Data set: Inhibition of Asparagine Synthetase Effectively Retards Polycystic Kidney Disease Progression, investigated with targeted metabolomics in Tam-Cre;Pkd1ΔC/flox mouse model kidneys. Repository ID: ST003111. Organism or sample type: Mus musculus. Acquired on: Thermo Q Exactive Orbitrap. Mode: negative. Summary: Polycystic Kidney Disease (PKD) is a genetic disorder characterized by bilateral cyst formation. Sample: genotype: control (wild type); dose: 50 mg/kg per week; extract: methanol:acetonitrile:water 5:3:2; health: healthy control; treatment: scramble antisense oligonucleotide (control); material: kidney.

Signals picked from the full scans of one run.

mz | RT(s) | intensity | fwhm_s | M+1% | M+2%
467.287 | 225 | 2.6e5 | 5 | - | -
103.040 | 225 | 2.5e5 | 2 | - | -
131.035 | 225 | 2.5e5 | 3 | - | -
863.565 | 225 | 2.2e5 | 2 | 49 | 21
902.522 | 225 | 2.2e5 | 2 | 53 | -
187.061 | 225 | 2.2e5 | 8 | - | -
403.325 | 225 | 2.1e5 | 3 | - | -
389.326 | 225 | 1.9e5 | 5 | - | -
761.534 | 225 | 1.8e5 | 1 | - | -
273.134 | 225 | 1.7e5 | 2 | - | -
143.071 | 225 | 1.6e5 | 2 | - | -
203.092 | 225 | 1.5e5 | 2 | - | -
193.028 | 225 | 1.4e5 | 1 | - | -
229.072 | 225 | 1.4e5 | 4 | - | -
898.490 | 225 | 1.3e5 | 3 | 79 | -
229.108 | 225 | 1.3e5 | 3 | - | -
213.077 | 225 | 1.2e5 | 3 | - | -
87.463 | 225 | 1.2e5 | 1 | - | -
749.526 | 225 | 1.2e5 | 1 | - | -
287.114 | 225 | 1.1e5 | 4 | - | -
131.071 | 225 | 1.1e5 | 2 | - | -
199.098 | 225 | 1.1e5 | 2 | - | -
419.320 | 225 | 1.1e5 | 2 | - | -
185.082 | 225 | 1.1e5 | 5 | - | -
247.082 | 225 | 1.1e5 | 2 | - | -
271.119 | 225 | 1.1e5 | 1 | - | -
132.030 | 225 | 1.0e5 | 1 | - | -
317.124 | 225 | 1.0e5 | 4 | - | -
201.113 | 225 | 1.0e5 | 5 | - | -
257.139 | 225 | 8.9e4 | 6 | - | -
159.030 | 225 | 8.8e4 | 3 | - | -
563.417 | 225 | 8.3e4 | 2 | - | -
201.040 | 225 | 8.1e4 | 4 | - | -
780.518 | 225 | 7.9e4 | 4 | - | -
71.014 | 225 | 7.7e4 | 4 | - | -
301.129 | 225 | 7.6e4 | 5 | - | -
271.082 | 225 | 7.4e4 | 6 | - | -
93.001 | 225 | 7.3e4 | 2 | - | -
113.061 | 225 | 7.1e4 | 5 | - | -
425.364 | 225 | 7.0e4 | 3 | - | -
536.406 | 225 | 6.9e4 | 5 | - | -
125.900 | 225 | 6.8e4 | 5 | - | -
724.485 | 225 | 6.6e4 | 2 | - | -
299.044 | 225 | 6.4e4 | 14 | - | -
317.161 | 225 | 6.3e4 | 4 | - | -
834.529 | 225 | 7.6e5 | 1 | 51 | -
788.523 | 225 | 5.8e5 | 2 | 53 | 21
782.498 | 225 | 5.0e5 | 1 | 56 | -
786.529 | 225 | 4.3e5 | 1 | 36 | -
75.009 | 225 | 3.5e5 | 1 | - | -
138.971 | 225 | 3.2e5 | 3 | - | -
788.545 | 225 | 3.0e5 | 2 | 56 | 40
874.491 | 225 | 2.8e5 | 2 | 60 | -
876.507 | 225 | 2.5e5 | 2 | 44 | -
926.522 | 225 | 2.2e5 | 2 | 70 | -
736.493 | 225 | 2.2e5 | 2 | 68 | -
722.513 | 225 | 2.0e5 | 2 | 38 | -
84.948 | 225 | 2.0e5 | 2 | - | -
838.560 | 225 | 1.9e5 | 1 | 50 | -
389.292 | 225 | 1.9e5 | 4 | - | -
82.057 | 225 | 1.9e5 | 2 | - | -
72.993 | 225 | 1.9e5 | 3 | - | -
166.994 | 225 | 1.8e5 | 6 | - | -
808.513 | 225 | 1.8e5 | 2 | 49 | -
806.498 | 225 | 1.7e5 | 2 | - | -
770.513 | 225 | 1.7e5 | 2 | 41 | -
389.296 | 225 | 1.6e5 | 1 | - | -
134.047 | 225 | 1.6e5 | 4 | - | -
217.108 | 225 | 1.6e5 | 2 | - | -
90.059 | 225 | 1.5e5 | 1 | - | -
124.007 | 225 | 1.5e5 | 2 | - | -
116.035 | 225 | 1.4e5 | 2 | - | -
168.034 | 225 | 1.4e5 | 2 | - | -
136.863 | 225 | 1.4e5 | 2 | - | -
786.507 | 225 | 1.2e5 | 2 | - | -
865.452 | 225 | 1.2e5 | 8 | - | -
315.145 | 225 | 1.1e5 | 3 | - | -
760.513 | 225 | 1.1e5 | 2 | - | -
219.087 | 225 | 1.0e5 | 3 | - | -
313.115 | 225 | 1.0e5 | 3 | - | -
231.124 | 225 | 9.8e4 | 4 | - | -
900.505 | 225 | 9.3e4 | 3 | - | -
241.108 | 225 | 9.1e4 | 4 | - | -
303.145 | 225 | 8.3e4 | 4 | - | -
465.307 | 225 | 8.2e4 | 5 | - | -
331.140 | 225 | 8.1e4 | 2 | - | -
97.328 | 225 | 8.0e4 | 2 | - | -
776.561 | 225 | 7.9e4 | 2 | - | -
227.202 | 225 | 7.9e4 | 16 | - | -
315.181 | 225 | 7.9e4 | 2 | - | -
832.513 | 225 | 7.1e4 | 1 | - | -
170.046 | 225 | 7.0e4 | 2 | - | -
82.168 | 225 | 6.8e4 | 2 | - | -
301.094 | 225 | 6.7e4 | 4 | - | -
127.077 | 225 | 6.6e4 | 3 | - | -
99.045 | 225 | 6.4e4 | 4 | - | -
141.017 | 225 | 7.3e5 | 2 | - | -
842.592 | 225 | 7.2e5 | 2 | 51 | -
804.577 | 225 | 7.0e5 | 2 | 43 | 12
866.592 | 225 | 6.3e5 | 2 | 50 | -
